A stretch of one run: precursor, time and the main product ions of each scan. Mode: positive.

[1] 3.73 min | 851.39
| mass | relative abundance (%) |
| ---: | ---: |
| 260.09 | 5 |
| 434.82 | 4 |
| 437.07 | 8 |
| 437.19 | 100 |
| 438.20 | 47 |
| 439.20 | 9 |
| 517.71 | 4 |
| 564.22 | 4 |
| 655.93 | 5 |
| 657.66 | 4 |
| 660.85 | 4 |
| 730.21 | 5 |
| 799.71 | 5 |
| 808.00 | 10 |

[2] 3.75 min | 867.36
| mass | relative abundance (%) |
| ---: | ---: |
| 129.14 | 5 |
| 310.23 | 5 |
| 394.57 | 7 |
| 405.38 | 6 |
| 409.90 | 5 |
| 453.17 | 100 |
| 454.17 | 37 |
| 455.06 | 6 |
| 455.17 | 20 |
| 456.16 | 7 |
| 598.27 | 5 |
| 620.30 | 5 |
| 665.39 | 5 |
| 694.34 | 5 |

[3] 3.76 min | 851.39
| mass | relative abundance (%) |
| ---: | ---: |
| 127.14 | 6 |
| 158.88 | 7 |
| 363.11 | 6 |
| 369.54 | 7 |
| 420.15 | 6 |
| 437.19 | 100 |
| 438.20 | 25 |
| 441.22 | 7 |
| 603.85 | 7 |
| 655.84 | 6 |
| 686.88 | 7 |
| 706.03 | 7 |
| 807.82 | 6 |
| 807.99 | 11 |

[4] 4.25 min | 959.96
| mass | relative abundance (%) |
| ---: | ---: |
| 135.05 | 4 |
| 288.13 | 4 |
| 692.68 | 4 |
| 714.80 | 4 |
| 785.15 | 4 |
| 817.83 | 4 |
| 821.20 | 5 |
| 827.61 | 4 |
| 857.25 | 4 |
| 895.57 | 4 |
| 944.25 | 4 |
| 949.86 | 4 |
| 958.01 | 4 |
| 959.96 | 100 |

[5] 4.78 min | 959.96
| mass | relative abundance (%) |
| ---: | ---: |
| 104.27 | 5 |
| 111.05 | 5 |
| 615.75 | 6 |
| 660.73 | 5 |
| 780.35 | 6 |
| 807.34 | 6 |
| 822.63 | 5 |
| 836.65 | 4 |
| 862.30 | 5 |
| 871.85 | 5 |
| 886.13 | 5 |
| 887.43 | 4 |
| 940.99 | 5 |
| 959.96 | 100 |

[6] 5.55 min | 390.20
| mass | relative abundance (%) |
| ---: | ---: |
| 93.81 | 7 |
| 149.02 | 17 |
| 150.03 | 6 |
| 176.57 | 7 |
| 286.22 | 7 |
| 291.43 | 6 |
| 293.22 | 7 |
| 296.04 | 8 |
| 308.46 | 6 |
| 310.35 | 6 |
| 313.10 | 6 |
| 336.08 | 6 |
| 337.95 | 6 |
| 390.20 | 100 |

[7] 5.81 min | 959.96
| mass | relative abundance (%) |
| ---: | ---: |
| 623.69 | 5 |
| 666.74 | 4 |
| 814.20 | 5 |
| 828.60 | 4 |
| 839.31 | 4 |
| 839.82 | 4 |
| 870.33 | 5 |
| 882.37 | 4 |
| 900.70 | 4 |
| 910.93 | 4 |
| 958.00 | 4 |
| 959.76 | 4 |
| 959.97 | 100 |
| 960.08 | 9 |

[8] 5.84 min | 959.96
| mass | relative abundance (%) |
| ---: | ---: |
| 288.93 | 3 |
| 561.73 | 4 |
| 582.15 | 4 |
| 670.13 | 4 |
| 674.23 | 4 |
| 743.34 | 4 |
| 751.26 | 4 |
| 823.49 | 4 |
| 832.72 | 4 |
| 852.63 | 4 |
| 856.15 | 5 |
| 891.57 | 4 |
| 910.16 | 5 |
| 959.96 | 100 |

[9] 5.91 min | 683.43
| mass | relative abundance (%) |
| ---: | ---: |
| 215.08 | 10 |
| 246.01 | 8 |
| 288.15 | 12 |
| 522.85 | 9 |
| 552.07 | 9 |
| 570.93 | 10 |
| 605.00 | 12 |
| 606.22 | 11 |
| 608.75 | 10 |
| 617.93 | 11 |
| 620.77 | 9 |
| 641.71 | 10 |
| 681.32 | 9 |
| 683.44 | 100 |

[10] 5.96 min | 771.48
| mass | relative abundance (%) |
| ---: | ---: |
| 473.47 | 3 |
| 526.23 | 3 |
| 564.72 | 4 |
| 574.78 | 3 |
| 608.95 | 3 |
| 619.26 | 6 |
| 639.89 | 4 |
| 641.26 | 4 |
| 653.18 | 3 |
| 660.77 | 3 |
| 680.14 | 3 |
| 707.44 | 3 |
| 730.27 | 4 |
| 771.49 | 100 |

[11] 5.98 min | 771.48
| mass | relative abundance (%) |
| ---: | ---: |
| 226.96 | 2 |
| 295.10 | 2 |
| 321.41 | 3 |
| 339.52 | 2 |
| 557.72 | 2 |
| 590.80 | 2 |
| 673.21 | 2 |
| 684.69 | 2 |
| 685.36 | 3 |
| 686.90 | 2 |
| 703.70 | 2 |
| 718.86 | 2 |
| 771.49 | 100 |
| 771.60 | 2 |

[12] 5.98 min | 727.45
| mass | relative abundance (%) |
| ---: | ---: |
| 177.10 | 4 |
| 259.12 | 3 |
| 287.14 | 3 |
| 301.14 | 3 |
| 518.24 | 4 |
| 549.11 | 3 |
| 613.10 | 3 |
| 625.25 | 3 |
| 635.56 | 4 |
| 641.35 | 3 |
| 642.86 | 3 |
| 643.36 | 3 |
| 647.79 | 4 |
| 727.46 | 100 |

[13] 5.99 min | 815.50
| mass | relative abundance (%) |
| ---: | ---: |
| 205.32 | 3 |
| 649.36 | 3 |
| 653.71 | 3 |
| 667.22 | 4 |
| 674.24 | 4 |
| 684.45 | 3 |
| 706.81 | 4 |
| 708.73 | 3 |
| 737.95 | 4 |
| 770.78 | 3 |
| 787.37 | 3 |
| 811.55 | 3 |
| 815.51 | 100 |
| 815.65 | 3 |

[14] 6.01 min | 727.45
| mass | relative abundance (%) |
| ---: | ---: |
| 226.95 | 2 |
| 271.14 | 2 |
| 322.29 | 2 |
| 414.84 | 2 |
| 419.18 | 3 |
| 516.86 | 2 |
| 629.74 | 2 |
| 632.78 | 2 |
| 668.79 | 2 |
| 674.81 | 2 |
| 723.51 | 3 |
| 727.20 | 2 |
| 727.36 | 2 |
| 727.46 | 100 |

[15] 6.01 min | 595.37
| mass | relative abundance (%) |
| ---: | ---: |
| 186.92 | 8 |
| 199.09 | 7 |
| 206.93 | 7 |
| 259.11 | 8 |
| 271.14 | 14 |
| 331.18 | 6 |
| 406.86 | 7 |
| 491.47 | 7 |
| 532.81 | 8 |
| 537.88 | 6 |
| 548.88 | 7 |
| 577.29 | 8 |
| 595.15 | 7 |
| 595.38 | 100 |

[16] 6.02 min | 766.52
| mass | relative abundance (%) |
| ---: | ---: |
| 48.12 | 37 |
| 135.75 | 41 |
| 149.13 | 32 |
| 202.07 | 34 |
| 207.07 | 38 |
| 247.21 | 42 |
| 374.20 | 38 |
| 614.13 | 34 |
| 639.41 | 35 |
| 643.81 | 46 |
| 653.70 | 39 |
| 749.51 | 65 |
| 766.54 | 100 |
| 766.68 | 38 |

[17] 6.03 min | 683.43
| mass | relative abundance (%) |
| ---: | ---: |
| 181.01 | 1 |
| 226.96 | 1 |
| 374.22 | 1 |
| 419.22 | 1 |
| 507.74 | 1 |
| 576.75 | 1 |
| 578.96 | 1 |
| 595.32 | 1 |
| 623.81 | 1 |
| 636.99 | 1 |
| 663.48 | 1 |
| 683.34 | 1 |
| 683.43 | 100 |
| 683.55 | 2 |

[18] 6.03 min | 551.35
| mass | relative abundance (%) |
| ---: | ---: |
| 155.06 | 6 |
| 210.12 | 6 |
| 241.08 | 7 |
| 271.15 | 8 |
| 287.15 | 14 |
| 344.51 | 6 |
| 392.32 | 6 |
| 436.92 | 6 |
| 459.83 | 6 |
| 504.86 | 7 |
| 526.98 | 9 |
| 543.31 | 8 |
| 551.13 | 6 |
| 551.35 | 100 |

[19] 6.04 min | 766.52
| mass | relative abundance (%) |
| ---: | ---: |
| 63.03 | 57 |
| 107.96 | 73 |
| 140.08 | 60 |
| 226.95 | 57 |
| 374.22 | 100 |
| 375.22 | 60 |
| 512.79 | 63 |
| 547.76 | 60 |
| 620.70 | 57 |
| 666.77 | 68 |
| 679.46 | 65 |
| 691.78 | 60 |
| 706.27 | 63 |
| 766.53 | 96 |

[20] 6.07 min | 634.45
| mass | relative abundance (%) |
| ---: | ---: |
| 84.42 | 42 |
| 121.06 | 36 |
| 133.68 | 39 |
| 140.43 | 46 |
| 226.95 | 37 |
| 301.15 | 36 |
| 335.26 | 36 |
| 496.83 | 49 |
| 498.78 | 37 |
| 526.81 | 37 |
| 570.86 | 43 |
| 586.83 | 40 |
| 617.42 | 100 |
| 634.45 | 77 |

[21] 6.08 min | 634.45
| mass | relative abundance (%) |
| ---: | ---: |
| 148.03 | 46 |
| 149.09 | 44 |
| 178.13 | 48 |
| 245.11 | 43 |
| 260.34 | 44 |
| 291.23 | 49 |
| 362.92 | 76 |
| 547.92 | 49 |
| 614.20 | 56 |
| 618.44 | 100 |
| 624.09 | 48 |
| 624.73 | 45 |
| 634.45 | 81 |
| 634.82 | 60 |

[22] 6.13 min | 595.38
| mass | relative abundance (%) |
| ---: | ---: |
| 155.06 | 2 |
| 171.06 | 2 |
| 227.12 | 1 |
| 243.12 | 3 |
| 286.12 | 2 |
| 331.19 | 1 |
| 509.27 | 6 |
| 515.37 | 1 |
| 546.12 | 2 |
| 556.53 | 1 |
| 571.33 | 2 |
| 593.58 | 1 |
| 595.13 | 1 |
| 595.38 | 100 |

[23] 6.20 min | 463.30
| mass | relative abundance (%) |
| ---: | ---: |
| 127.03 | 5 |
| 142.07 | 5 |
| 186.09 | 9 |
| 244.96 | 6 |
| 245.13 | 5 |
| 284.86 | 6 |
| 330.91 | 5 |
| 337.16 | 8 |
| 377.56 | 6 |
| 391.20 | 6 |
| 397.23 | 5 |
| 462.97 | 6 |
| 463.22 | 5 |
| 463.30 | 100 |

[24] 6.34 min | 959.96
| mass | relative abundance (%) |
| ---: | ---: |
| 519.08 | 6 |
| 771.62 | 5 |
| 782.65 | 5 |
| 810.30 | 5 |
| 812.87 | 5 |
| 813.17 | 5 |
| 821.87 | 7 |
| 864.68 | 7 |
| 878.62 | 5 |
| 884.97 | 5 |
| 891.14 | 5 |
| 898.77 | 5 |
| 918.72 | 6 |
| 959.96 | 100 |

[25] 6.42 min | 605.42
| mass | relative abundance (%) |
| ---: | ---: |
| 180.98 | 8 |
| 216.92 | 10 |
| 326.92 | 9 |
| 334.86 | 8 |
| 401.52 | 11 |
| 436.58 | 12 |
| 480.81 | 12 |
| 493.08 | 10 |
| 528.80 | 9 |
| 530.26 | 8 |
| 536.48 | 8 |
| 546.75 | 11 |
| 570.99 | 10 |
| 605.42 | 100 |

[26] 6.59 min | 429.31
| mass | relative abundance (%) |
| ---: | ---: |
| 226.95 | 10 |
| 242.89 | 10 |
| 249.25 | 14 |
| 307.86 | 10 |
| 337.88 | 10 |
| 367.49 | 9 |
| 370.87 | 11 |
| 382.88 | 10 |
| 388.98 | 10 |
| 426.25 | 15 |
| 426.75 | 10 |
| 427.27 | 12 |
| 429.07 | 10 |
| 429.32 | 100 |

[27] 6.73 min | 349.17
| mass | relative abundance (%) |
| ---: | ---: |
| 45.59 | 4 |
| 147.00 | 5 |
| 236.93 | 6 |
| 243.90 | 7 |
| 254.09 | 6 |
| 270.32 | 9 |
| 271.59 | 5 |
| 307.05 | 5 |
| 329.46 | 6 |
| 336.89 | 5 |
| 347.18 | 10 |
| 348.99 | 7 |
| 349.18 | 100 |
| 349.26 | 6 |

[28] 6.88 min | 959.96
| mass | relative abundance (%) |
| ---: | ---: |
| 256.96 | 5 |
| 503.11 | 6 |
| 575.72 | 5 |
| 768.14 | 5 |
| 776.07 | 6 |
| 787.60 | 5 |
| 863.65 | 5 |
| 868.71 | 5 |
| 873.19 | 6 |
| 875.17 | 5 |
| 878.80 | 7 |
| 900.24 | 5 |
| 902.83 | 5 |
| 959.97 | 100 |

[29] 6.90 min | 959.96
| mass | relative abundance (%) |
| ---: | ---: |
| 619.83 | 5 |
| 724.71 | 5 |
| 731.13 | 5 |
| 767.15 | 5 |
| 812.17 | 5 |
| 847.69 | 5 |
| 847.80 | 5 |
| 865.66 | 5 |
| 873.69 | 6 |
| 878.66 | 5 |
| 883.24 | 5 |
| 904.73 | 5 |
| 943.99 | 5 |
| 959.96 | 100 |

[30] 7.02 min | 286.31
| mass | relative abundance (%) |
| ---: | ---: |
| 64.47 | 5 |
| 68.09 | 5 |
| 114.50 | 5 |
| 170.90 | 5 |
| 184.95 | 5 |
| 200.93 | 5 |
| 220.93 | 11 |
| 231.60 | 5 |
| 239.46 | 5 |
| 261.91 | 5 |
| 268.31 | 6 |
| 284.33 | 28 |
| 286.20 | 5 |
| 286.31 | 100 |

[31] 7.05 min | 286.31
| mass | relative abundance (%) |
| ---: | ---: |
| 49.22 | 5 |
| 134.39 | 5 |
| 164.78 | 5 |
| 169.59 | 5 |
| 201.20 | 5 |
| 207.14 | 5 |
| 252.19 | 5 |
| 263.61 | 6 |
| 268.31 | 7 |
| 270.92 | 5 |
| 284.30 | 7 |
| 284.33 | 16 |
| 286.15 | 5 |
| 286.31 | 100 |

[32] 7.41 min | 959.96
| mass | relative abundance (%) |
| ---: | ---: |
| 226.95 | 8 |
| 278.21 | 7 |
| 701.44 | 8 |
| 808.20 | 7 |
| 824.83 | 7 |
| 861.21 | 8 |
| 872.76 | 7 |
| 878.69 | 7 |
| 889.77 | 8 |
| 890.30 | 9 |
| 892.72 | 7 |
| 898.14 | 8 |
| 912.87 | 8 |
| 959.97 | 100 |

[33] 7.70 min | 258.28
| mass | relative abundance (%) |
| ---: | ---: |
| 65.06 | 8 |
| 74.43 | 8 |
| 95.09 | 8 |
| 119.09 | 7 |
| 161.01 | 7 |
| 189.14 | 9 |
| 190.16 | 9 |
| 190.95 | 7 |
| 192.93 | 7 |
| 194.90 | 8 |
| 218.87 | 7 |
| 241.74 | 7 |
| 256.26 | 26 |
| 258.28 | 100 |

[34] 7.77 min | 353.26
| mass | relative abundance (%) |
| ---: | ---: |
| 90.12 | 7 |
| 113.08 | 8 |
| 121.04 | 10 |
| 191.03 | 7 |
| 220.93 | 7 |
| 230.12 | 8 |
| 242.22 | 7 |
| 253.91 | 8 |
| 288.92 | 11 |
| 314.29 | 7 |
| 321.31 | 7 |
| 331.30 | 11 |
| 338.33 | 11 |
| 353.27 | 100 |

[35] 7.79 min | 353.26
| mass | relative abundance (%) |
| ---: | ---: |
| 47.82 | 7 |
| 145.00 | 7 |
| 151.04 | 7 |
| 228.97 | 7 |
| 288.92 | 7 |
| 295.23 | 8 |
| 308.17 | 6 |
| 313.30 | 11 |
| 319.93 | 8 |
| 329.96 | 7 |
| 332.30 | 7 |
| 351.24 | 9 |
| 351.67 | 7 |
| 353.26 | 100 |

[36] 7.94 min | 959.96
| mass | relative abundance (%) |
| ---: | ---: |
| 203.09 | 7 |
| 418.88 | 7 |
| 610.24 | 10 |
| 635.26 | 8 |
| 664.98 | 8 |
| 735.23 | 8 |
| 758.72 | 8 |
| 767.25 | 8 |
| 857.32 | 10 |
| 885.81 | 8 |
| 892.20 | 8 |
| 925.04 | 8 |
| 959.96 | 100 |
| 960.10 | 14 |

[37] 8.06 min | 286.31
| mass | relative abundance (%) |
| ---: | ---: |
| 113.06 | 5 |
| 121.83 | 5 |
| 128.57 | 4 |
| 173.01 | 5 |
| 183.03 | 4 |
| 183.63 | 4 |
| 185.01 | 5 |
| 220.93 | 11 |
| 268.30 | 5 |
| 284.16 | 4 |
| 284.29 | 7 |
| 284.33 | 4 |
| 286.22 | 4 |
| 286.31 | 100 |

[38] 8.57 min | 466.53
| mass | relative abundance (%) |
| ---: | ---: |
| 96.93 | 5 |
| 219.13 | 4 |
| 262.94 | 5 |
| 315.36 | 5 |
| 330.91 | 7 |
| 354.91 | 6 |
| 390.09 | 4 |
| 407.63 | 5 |
| 421.12 | 4 |
| 446.38 | 5 |
| 451.67 | 5 |
| 466.32 | 12 |
| 466.45 | 4 |
| 466.53 | 100 |

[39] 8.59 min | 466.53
| mass | relative abundance (%) |
| ---: | ---: |
| 153.09 | 6 |
| 166.09 | 8 |
| 221.09 | 6 |
| 242.30 | 7 |
| 340.21 | 7 |
| 360.69 | 6 |
| 379.95 | 7 |
| 391.18 | 7 |
| 397.35 | 6 |
| 401.17 | 6 |
| 403.36 | 6 |
| 466.32 | 7 |
| 466.38 | 8 |
| 466.53 | 100 |

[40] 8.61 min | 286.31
| mass | relative abundance (%) |
| ---: | ---: |
| 96.09 | 6 |
| 135.12 | 7 |
| 136.12 | 6 |
| 161.09 | 6 |
| 166.88 | 6 |
| 203.18 | 7 |
| 220.93 | 6 |
| 225.64 | 6 |
| 245.17 | 6 |
| 255.96 | 10 |
| 266.93 | 6 |
| 284.30 | 11 |
| 286.05 | 7 |
| 286.31 | 100 |

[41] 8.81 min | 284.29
| mass | relative abundance (%) |
| ---: | ---: |
| 55.05 | 4 |
| 111.12 | 4 |
| 113.06 | 4 |
| 131.17 | 5 |
| 144.00 | 4 |
| 158.15 | 3 |
| 170.87 | 3 |
| 182.20 | 4 |
| 214.21 | 4 |
| 215.03 | 3 |
| 232.25 | 5 |
| 275.73 | 4 |
| 282.28 | 4 |
| 284.29 | 100 |

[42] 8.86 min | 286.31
| mass | relative abundance (%) |
| ---: | ---: |
| 90.49 | 6 |
| 95.42 | 4 |
| 155.00 | 6 |
| 160.14 | 4 |
| 161.85 | 4 |
| 163.14 | 4 |
| 175.53 | 5 |
| 197.05 | 5 |
| 218.93 | 6 |
| 220.94 | 8 |
| 239.93 | 4 |
| 284.29 | 29 |
| 286.27 | 4 |
| 286.31 | 100 |

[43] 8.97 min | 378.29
| mass | relative abundance (%) |
| ---: | ---: |
| 156.14 | 64 |
| 226.95 | 82 |
| 226.99 | 68 |
| 295.20 | 71 |
| 323.22 | 77 |
| 365.79 | 100 |
| 366.77 | 70 |
| 371.16 | 88 |
| 376.25 | 66 |
| 378.28 | 64 |

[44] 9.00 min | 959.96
| mass | relative abundance (%) |
| ---: | ---: |
| 226.95 | 13 |
| 257.10 | 11 |
| 312.90 | 11 |
| 366.90 | 17 |
| 381.31 | 15 |
| 406.82 | 10 |
| 749.83 | 10 |
| 750.46 | 14 |
| 819.54 | 11 |
| 851.83 | 11 |
| 889.65 | 10 |
| 902.70 | 10 |
| 959.70 | 12 |
| 959.97 | 100 |

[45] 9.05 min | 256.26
| mass | relative abundance (%) |
| ---: | ---: |
| 74.42 | 2 |
| 83.22 | 2 |
| 98.09 | 2 |
| 110.64 | 1 |
| 130.53 | 1 |
| 151.05 | 2 |
| 168.00 | 1 |
| 173.01 | 1 |
| 182.52 | 1 |
| 190.04 | 2 |
| 197.80 | 2 |
| 206.89 | 2 |
| 209.03 | 2 |
| 256.26 | 100 |

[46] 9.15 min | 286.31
| mass | relative abundance (%) |
| ---: | ---: |
| 90.98 | 4 |
| 103.75 | 4 |
| 106.17 | 4 |
| 143.67 | 4 |
| 167.75 | 4 |
| 197.64 | 4 |
| 198.00 | 4 |
| 199.00 | 5 |
| 220.93 | 8 |
| 228.44 | 5 |
| 239.18 | 4 |
| 260.13 | 5 |
| 284.29 | 12 |
| 286.31 | 100 |

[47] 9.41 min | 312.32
| mass | relative abundance (%) |
| ---: | ---: |
| 72.03 | 9 |
| 152.73 | 7 |
| 158.96 | 7 |
| 160.90 | 8 |
| 212.59 | 7 |
| 226.95 | 9 |
| 246.88 | 7 |
| 246.95 | 8 |
| 253.15 | 7 |
| 269.68 | 8 |
| 271.13 | 7 |
| 288.35 | 7 |
| 310.31 | 9 |
| 312.32 | 100 |

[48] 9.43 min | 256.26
| mass | relative abundance (%) |
| ---: | ---: |
| 108.19 | 8 |
| 113.06 | 7 |
| 131.59 | 7 |
| 134.10 | 8 |
| 158.14 | 6 |
| 175.90 | 6 |
| 180.90 | 8 |
| 197.02 | 7 |
| 204.95 | 6 |
| 210.89 | 8 |
| 211.98 | 8 |
| 213.92 | 6 |
| 240.13 | 7 |
| 256.26 | 100 |

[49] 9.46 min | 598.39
| mass | relative abundance (%) |
| ---: | ---: |
| 158.96 | 9 |
| 191.04 | 6 |
| 361.24 | 6 |
| 362.92 | 9 |
| 430.92 | 7 |
| 567.37 | 7 |
| 587.92 | 7 |
| 595.37 | 7 |
| 595.53 | 8 |
| 595.72 | 8 |
| 596.00 | 7 |
| 596.42 | 11 |
| 596.63 | 7 |
| 598.39 | 100 |

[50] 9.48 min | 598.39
| mass | relative abundance (%) |
| ---: | ---: |
| 54.45 | 8 |
| 166.59 | 6 |
| 226.95 | 9 |
| 232.64 | 8 |
| 235.14 | 6 |
| 288.93 | 10 |
| 431.93 | 6 |
| 516.77 | 6 |
| 544.34 | 7 |
| 563.38 | 6 |
| 595.92 | 14 |
| 596.41 | 8 |
| 598.40 | 100 |
| 598.62 | 6 |

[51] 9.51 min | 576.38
| mass | relative abundance (%) |
| ---: | ---: |
| 58.87 | 9 |
| 158.96 | 7 |
| 226.95 | 14 |
| 242.87 | 9 |
| 326.19 | 7 |
| 369.05 | 7 |
| 470.36 | 8 |
| 476.44 | 13 |
| 563.98 | 8 |
| 565.91 | 7 |
| 573.35 | 8 |
| 573.39 | 18 |
| 573.90 | 8 |
| 576.38 | 100 |

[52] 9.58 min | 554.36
| mass | relative abundance (%) |
| ---: | ---: |
| 76.72 | 11 |
| 133.09 | 6 |
| 254.14 | 6 |
| 269.20 | 6 |
| 282.91 | 6 |
| 387.18 | 5 |
| 499.49 | 6 |
| 538.51 | 5 |
| 540.49 | 9 |
| 543.37 | 6 |
| 551.89 | 6 |
| 552.39 | 5 |
| 554.37 | 100 |
| 554.54 | 11 |

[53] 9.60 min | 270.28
| mass | relative abundance (%) |
| ---: | ---: |
| 51.81 | 5 |
| 109.67 | 6 |
| 135.06 | 6 |
| 158.97 | 4 |
| 179.83 | 5 |
| 185.04 | 5 |
| 188.11 | 6 |
| 192.06 | 6 |
| 245.00 | 6 |
| 246.43 | 6 |
| 250.98 | 5 |
| 267.27 | 5 |
| 268.16 | 5 |
| 270.28 | 100 |

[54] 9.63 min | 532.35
| mass | relative abundance (%) |
| ---: | ---: |
| 189.17 | 9 |
| 226.95 | 11 |
| 256.88 | 8 |
| 261.14 | 9 |
| 463.90 | 9 |
| 468.83 | 8 |
| 521.35 | 9 |
| 521.88 | 8 |
| 529.37 | 17 |
| 529.42 | 8 |
| 530.32 | 9 |
| 530.52 | 15 |
| 532.35 | 100 |
| 532.66 | 8 |

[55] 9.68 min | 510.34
| mass | relative abundance (%) |
| ---: | ---: |
| 158.97 | 6 |
| 221.13 | 5 |
| 254.14 | 5 |
| 308.88 | 7 |
| 373.20 | 6 |
| 373.71 | 5 |
| 490.82 | 5 |
| 507.87 | 9 |
| 508.38 | 6 |
| 508.54 | 52 |
| 508.84 | 5 |
| 510.34 | 100 |
| 510.41 | 6 |
| 510.55 | 6 |

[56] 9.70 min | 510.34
| mass | relative abundance (%) |
| ---: | ---: |
| 128.44 | 7 |
| 133.10 | 7 |
| 162.95 | 6 |
| 226.94 | 9 |
| 236.15 | 8 |
| 256.27 | 7 |
| 306.89 | 8 |
| 360.24 | 7 |
| 362.93 | 6 |
| 373.22 | 7 |
| 499.36 | 12 |
| 508.54 | 53 |
| 510.35 | 100 |
| 510.54 | 7 |

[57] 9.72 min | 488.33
| mass | relative abundance (%) |
| ---: | ---: |
| 144.07 | 6 |
| 199.13 | 5 |
| 216.92 | 8 |
| 257.04 | 5 |
| 276.16 | 5 |
| 351.19 | 6 |
| 352.90 | 7 |
| 391.20 | 5 |
| 421.80 | 5 |
| 441.94 | 5 |
| 485.35 | 8 |
| 486.34 | 5 |
| 488.27 | 5 |
| 488.33 | 100 |

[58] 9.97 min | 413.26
| mass | relative abundance (%) |
| ---: | ---: |
| 226.94 | 4 |
| 250.92 | 4 |
| 256.96 | 5 |
| 288.92 | 5 |
| 301.14 | 5 |
| 328.94 | 4 |
| 388.87 | 4 |
| 404.80 | 4 |
| 410.47 | 23 |
| 411.32 | 8 |
| 411.47 | 9 |
| 413.27 | 100 |

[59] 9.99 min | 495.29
| mass | relative abundance (%) |
| ---: | ---: |
| 158.97 | 3 |
| 202.92 | 2 |
| 226.95 | 10 |
| 235.08 | 2 |
| 274.88 | 2 |
| 288.91 | 2 |
| 294.95 | 2 |
| 349.31 | 2 |
| 362.18 | 2 |
| 362.92 | 5 |
| 431.21 | 2 |
| 492.55 | 2 |
| 495.30 | 100 |
| 495.57 | 8 |

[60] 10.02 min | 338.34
| mass | relative abundance (%) |
| ---: | ---: |
| 97.10 | 8 |
| 111.11 | 7 |
| 125.13 | 8 |
| 139.11 | 7 |
| 149.13 | 7 |
| 184.17 | 9 |
| 195.17 | 11 |
| 238.25 | 8 |
| 254.25 | 12 |
| 269.27 | 8 |
| 303.31 | 14 |
| 321.32 | 28 |
| 322.32 | 11 |
| 338.34 | 100 |

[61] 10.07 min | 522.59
| mass | relative abundance (%) |
| ---: | ---: |
| 99.02 | 7 |
| 172.09 | 7 |
| 184.89 | 10 |
| 253.88 | 7 |
| 263.18 | 10 |
| 318.87 | 11 |
| 320.87 | 11 |
| 330.85 | 8 |
| 388.85 | 11 |
| 389.54 | 8 |
| 395.74 | 10 |
| 456.84 | 7 |
| 489.83 | 9 |
| 522.60 | 100 |

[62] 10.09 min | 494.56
| mass | relative abundance (%) |
| ---: | ---: |
| 146.56 | 8 |
| 158.96 | 9 |
| 224.93 | 10 |
| 226.95 | 19 |
| 270.31 | 9 |
| 281.78 | 8 |
| 376.78 | 10 |
| 381.80 | 9 |
| 400.85 | 11 |
| 424.64 | 8 |
| 451.99 | 9 |
| 491.38 | 10 |
| 492.55 | 25 |
| 494.56 | 100 |

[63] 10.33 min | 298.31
| mass | relative abundance (%) |
| ---: | ---: |
| 103.78 | 7 |
| 117.36 | 6 |
| 159.97 | 9 |
| 167.14 | 5 |
| 179.89 | 9 |
| 184.89 | 17 |
| 223.14 | 6 |
| 228.82 | 5 |
| 228.95 | 6 |
| 252.87 | 7 |
| 253.88 | 6 |
| 282.21 | 6 |
| 296.30 | 5 |
| 298.31 | 100 |

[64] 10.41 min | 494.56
| mass | relative abundance (%) |
| ---: | ---: |
| 226.95 | 14 |
| 231.59 | 8 |
| 242.21 | 12 |
| 270.24 | 32 |
| 270.39 | 8 |
| 288.86 | 8 |
| 289.00 | 8 |
| 294.99 | 8 |
| 362.94 | 9 |
| 487.85 | 8 |
| 489.80 | 16 |
| 492.40 | 37 |
| 494.41 | 10 |
| 494.57 | 100 |

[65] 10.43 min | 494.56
| mass | relative abundance (%) |
| ---: | ---: |
| 53.36 | 8 |
| 158.96 | 12 |
| 189.07 | 8 |
| 226.95 | 24 |
| 270.25 | 12 |
| 270.32 | 9 |
| 271.25 | 12 |
| 378.81 | 11 |
| 488.41 | 11 |
| 492.28 | 8 |
| 492.40 | 33 |
| 492.55 | 18 |
| 494.41 | 8 |
| 494.56 | 100 |

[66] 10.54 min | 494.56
| mass | relative abundance (%) |
| ---: | ---: |
| 49.04 | 2 |
| 158.96 | 5 |
| 190.90 | 2 |
| 197.55 | 2 |
| 211.24 | 2 |
| 226.95 | 19 |
| 270.24 | 3 |
| 288.92 | 2 |
| 362.92 | 2 |
| 441.58 | 2 |
| 451.17 | 2 |
| 492.41 | 2 |
| 492.55 | 5 |
| 494.57 | 100 |

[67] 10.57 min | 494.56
| mass | relative abundance (%) |
| ---: | ---: |
| 108.16 | 2 |
| 158.96 | 3 |
| 215.14 | 1 |
| 226.95 | 11 |
| 242.28 | 2 |
| 270.31 | 3 |
| 360.44 | 2 |
| 362.93 | 2 |
| 466.21 | 2 |
| 492.29 | 2 |
| 492.44 | 1 |
| 492.55 | 6 |
| 494.23 | 2 |
| 494.56 | 100 |

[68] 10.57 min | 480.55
| mass | relative abundance (%) |
| ---: | ---: |
| 83.84 | 5 |
| 133.10 | 6 |
| 161.31 | 5 |
| 270.31 | 7 |
| 284.34 | 5 |
| 413.26 | 5 |
| 436.97 | 5 |
| 442.29 | 5 |
| 464.08 | 6 |
| 464.51 | 5 |
| 470.82 | 5 |
| 477.34 | 7 |
| 477.96 | 5 |
| 480.55 | 100 |

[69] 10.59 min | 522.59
| mass | relative abundance (%) |
| ---: | ---: |
| 50.86 | 6 |
| 134.02 | 5 |
| 184.89 | 12 |
| 252.87 | 9 |
| 262.30 | 6 |
| 270.33 | 6 |
| 271.32 | 6 |
| 317.89 | 6 |
| 388.86 | 8 |
| 421.25 | 7 |
| 478.54 | 6 |
| 520.59 | 9 |
| 522.49 | 8 |
| 522.59 | 100 |

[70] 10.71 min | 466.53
| mass | relative abundance (%) |
| ---: | ---: |
| 184.88 | 3 |
| 214.25 | 3 |
| 226.94 | 7 |
| 230.92 | 3 |
| 270.31 | 4 |
| 316.26 | 4 |
| 353.79 | 3 |
| 387.21 | 4 |
| 400.81 | 3 |
| 452.52 | 3 |
| 464.45 | 5 |
| 464.61 | 4 |
| 466.30 | 4 |
| 466.53 | 100 |

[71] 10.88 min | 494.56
| mass | relative abundance (%) |
| ---: | ---: |
| 158.96 | 1 |
| 226.95 | 3 |
| 242.28 | 1 |
| 243.29 | 1 |
| 270.31 | 1 |
| 362.93 | 1 |
| 492.55 | 1 |
| 494.47 | 1 |
| 494.57 | 100 |

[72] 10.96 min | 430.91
| mass | relative abundance (%) |
| ---: | ---: |
| 126.37 | 7 |
| 141.99 | 9 |
| 158.96 | 36 |
| 184.89 | 13 |
| 226.95 | 100 |
| 226.98 | 8 |
| 227.95 | 7 |
| 228.95 | 6 |
| 311.30 | 7 |
| 346.92 | 6 |
| 348.75 | 6 |
| 362.91 | 8 |
| 397.30 | 7 |
| 431.04 | 7 |

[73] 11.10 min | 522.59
| mass | relative abundance (%) |
| ---: | ---: |
| 182.90 | 6 |
| 184.89 | 15 |
| 226.96 | 8 |
| 265.19 | 6 |
| 268.31 | 7 |
| 270.32 | 6 |
| 320.88 | 11 |
| 322.87 | 7 |
| 362.92 | 6 |
| 374.80 | 6 |
| 387.18 | 7 |
| 388.85 | 10 |
| 520.58 | 9 |
| 522.60 | 100 |

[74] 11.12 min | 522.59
| mass | relative abundance (%) |
| ---: | ---: |
| 184.89 | 10 |
| 226.95 | 10 |
| 252.87 | 7 |
| 270.32 | 12 |
| 298.35 | 6 |
| 320.86 | 8 |
| 322.92 | 6 |
| 385.18 | 6 |
| 388.85 | 9 |
| 414.81 | 7 |
| 456.84 | 6 |
| 481.51 | 7 |
| 520.58 | 12 |
| 522.60 | 100 |

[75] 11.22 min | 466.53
| mass | relative abundance (%) |
| ---: | ---: |
| 143.21 | 5 |
| 158.96 | 6 |
| 197.13 | 7 |
| 226.95 | 9 |
| 227.95 | 5 |
| 352.81 | 5 |
| 355.18 | 5 |
| 377.30 | 6 |
| 436.45 | 5 |
| 464.52 | 13 |
| 466.28 | 5 |
| 466.40 | 5 |
| 466.53 | 100 |
| 466.61 | 6 |

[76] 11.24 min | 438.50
| mass | relative abundance (%) |
| ---: | ---: |
| 186.32 | 2 |
| 193.95 | 3 |
| 228.44 | 2 |
| 271.19 | 3 |
| 276.59 | 2 |
| 284.66 | 2 |
| 294.10 | 2 |
| 303.11 | 2 |
| 309.24 | 3 |
| 315.17 | 3 |
| 371.16 | 4 |
| 436.38 | 2 |
| 438.50 | 100 |
| 438.63 | 4 |

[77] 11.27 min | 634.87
| mass | relative abundance (%) |
| ---: | ---: |
| 94.94 | 11 |
| 158.96 | 37 |
| 226.95 | 100 |
| 294.94 | 13 |
| 342.24 | 10 |
| 343.30 | 10 |
| 362.93 | 35 |
| 363.95 | 11 |
| 364.94 | 13 |
| 430.91 | 80 |
| 498.90 | 14 |
| 510.56 | 18 |
| 567.93 | 11 |
| 594.49 | 12 |

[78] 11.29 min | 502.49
| mass | relative abundance (%) |
| ---: | ---: |
| 170.35 | 5 |
| 202.90 | 5 |
| 226.95 | 23 |
| 227.96 | 8 |
| 294.94 | 5 |
| 320.86 | 20 |
| 363.94 | 7 |
| 388.85 | 13 |
| 463.09 | 5 |
| 499.36 | 5 |
| 500.35 | 6 |
| 500.52 | 9 |
| 502.35 | 7 |
| 502.50 | 100 |

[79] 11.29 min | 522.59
| mass | relative abundance (%) |
| ---: | ---: |
| 135.12 | 9 |
| 252.88 | 11 |
| 270.24 | 33 |
| 270.31 | 11 |
| 271.33 | 8 |
| 298.27 | 21 |
| 300.29 | 7 |
| 320.87 | 9 |
| 352.83 | 8 |
| 399.15 | 7 |
| 480.51 | 20 |
| 520.43 | 21 |
| 520.58 | 12 |
| 522.60 | 100 |

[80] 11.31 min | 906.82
| mass | relative abundance (%) |
| ---: | ---: |
| 158.96 | 16 |
| 226.95 | 100 |
| 362.93 | 23 |
| 430.92 | 32 |
| 498.91 | 22 |
| 566.89 | 26 |
| 567.88 | 11 |
| 634.88 | 29 |
| 636.88 | 13 |
| 702.87 | 35 |
| 770.85 | 19 |
| 772.85 | 12 |
| 838.83 | 27 |
| 906.82 | 15 |

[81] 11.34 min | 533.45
| mass | relative abundance (%) |
| ---: | ---: |
| 158.96 | 15 |
| 226.95 | 57 |
| 306.25 | 12 |
| 362.93 | 12 |
| 390.35 | 13 |
| 453.79 | 12 |
| 515.44 | 19 |
| 516.44 | 21 |
| 531.52 | 18 |
| 533.34 | 13 |
| 533.37 | 16 |
| 533.45 | 100 |
| 533.57 | 14 |
| 533.83 | 13 |

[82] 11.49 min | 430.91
| mass | relative abundance (%) |
| ---: | ---: |
| 53.17 | 8 |
| 158.96 | 22 |
| 165.09 | 7 |
| 165.30 | 9 |
| 167.07 | 7 |
| 177.28 | 8 |
| 226.95 | 100 |
| 227.96 | 8 |
| 286.67 | 8 |
| 310.35 | 8 |
| 311.30 | 9 |
| 362.92 | 12 |
| 363.16 | 7 |
| 429.30 | 11 |

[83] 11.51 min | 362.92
| mass | relative abundance (%) |
| ---: | ---: |
| 72.16 | 4 |
| 76.77 | 5 |
| 135.07 | 4 |
| 158.96 | 42 |
| 159.97 | 4 |
| 179.10 | 4 |
| 185.83 | 4 |
| 226.95 | 100 |
| 250.11 | 4 |
| 293.16 | 4 |
| 303.16 | 4 |
| 361.15 | 9 |
| 361.19 | 4 |
| 361.26 | 7 |

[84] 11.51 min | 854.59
| mass | relative abundance (%) |
| ---: | ---: |
| 61.33 | 9 |
| 226.95 | 21 |
| 291.19 | 15 |
| 293.14 | 9 |
| 494.57 | 9 |
| 498.89 | 16 |
| 543.22 | 9 |
| 566.89 | 12 |
| 718.63 | 100 |
| 719.64 | 37 |
| 719.85 | 12 |
| 720.64 | 20 |
| 840.82 | 9 |
| 851.57 | 24 |

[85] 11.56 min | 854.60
| mass | relative abundance (%) |
| ---: | ---: |
| 86.77 | 11 |
| 146.12 | 11 |
| 226.95 | 21 |
| 243.94 | 10 |
| 362.92 | 13 |
| 373.29 | 11 |
| 583.88 | 14 |
| 718.44 | 11 |
| 718.63 | 100 |
| 719.63 | 49 |
| 720.64 | 15 |
| 851.59 | 15 |
| 854.56 | 12 |
| 854.60 | 12 |

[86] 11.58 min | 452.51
| mass | relative abundance (%) |
| ---: | ---: |
| 144.98 | 11 |
| 179.03 | 9 |
| 180.99 | 9 |
| 215.25 | 12 |
| 244.95 | 11 |
| 256.31 | 11 |
| 333.60 | 10 |
| 362.94 | 10 |
| 385.24 | 11 |
| 412.32 | 10 |
| 450.37 | 16 |
| 450.46 | 14 |
| 452.52 | 100 |
| 452.81 | 11 |

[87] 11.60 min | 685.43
| mass | relative abundance (%) |
| ---: | ---: |
| 158.97 | 1 |
| 226.95 | 1 |
| 242.93 | 1 |
| 246.17 | 1 |
| 272.20 | 1 |
| 314.98 | 1 |
| 467.81 | 1 |
| 572.38 | 1 |
| 590.33 | 1 |
| 654.71 | 1 |
| 661.39 | 1 |
| 683.49 | 1 |
| 685.44 | 100 |
| 685.59 | 2 |

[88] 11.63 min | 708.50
| mass | relative abundance (%) |
| ---: | ---: |
| 158.97 | 9 |
| 439.20 | 39 |
| 440.20 | 13 |
| 495.27 | 100 |
| 496.27 | 31 |
| 497.27 | 10 |
| 551.33 | 42 |
| 552.33 | 32 |
| 607.39 | 23 |
| 663.46 | 82 |
| 664.46 | 26 |
| 665.46 | 14 |
| 705.48 | 8 |
| 708.51 | 87 |

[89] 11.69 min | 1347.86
| mass | relative abundance (%) |
| ---: | ---: |
| 158.96 | 9 |
| 226.95 | 17 |
| 407.94 | 9 |
| 430.92 | 13 |
| 449.77 | 8 |
| 566.88 | 13 |
| 685.43 | 100 |
| 686.44 | 66 |
| 686.77 | 8 |
| 687.45 | 17 |
| 721.30 | 8 |
| 1021.81 | 9 |
| 1049.75 | 9 |
| 1347.90 | 10 |

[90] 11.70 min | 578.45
| mass | relative abundance (%) |
| ---: | ---: |
| 121.10 | 14 |
| 185.13 | 10 |
| 235.13 | 23 |
| 236.64 | 11 |
| 244.17 | 16 |
| 245.17 | 10 |
| 300.23 | 100 |
| 301.23 | 35 |
| 342.47 | 11 |
| 464.97 | 13 |
| 492.55 | 12 |
| 573.24 | 11 |
| 575.40 | 11 |
| 576.88 | 12 |

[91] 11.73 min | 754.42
| mass | relative abundance (%) |
| ---: | ---: |
| 226.95 | 52 |
| 615.00 | 14 |
| 685.43 | 100 |
| 686.44 | 60 |
| 687.44 | 25 |
| 688.46 | 12 |
| 709.38 | 28 |
| 710.38 | 12 |
| 711.38 | 21 |
| 712.39 | 25 |
| 713.39 | 11 |
| 751.63 | 11 |
| 754.42 | 14 |
| 754.56 | 23 |

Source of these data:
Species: Cyanobacteria
Mass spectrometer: maXis
Preparation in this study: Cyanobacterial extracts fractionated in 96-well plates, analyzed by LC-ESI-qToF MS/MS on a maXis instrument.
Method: LC-ESI-qToF MS/MS, maXis
Dataset: Cyanobacteria
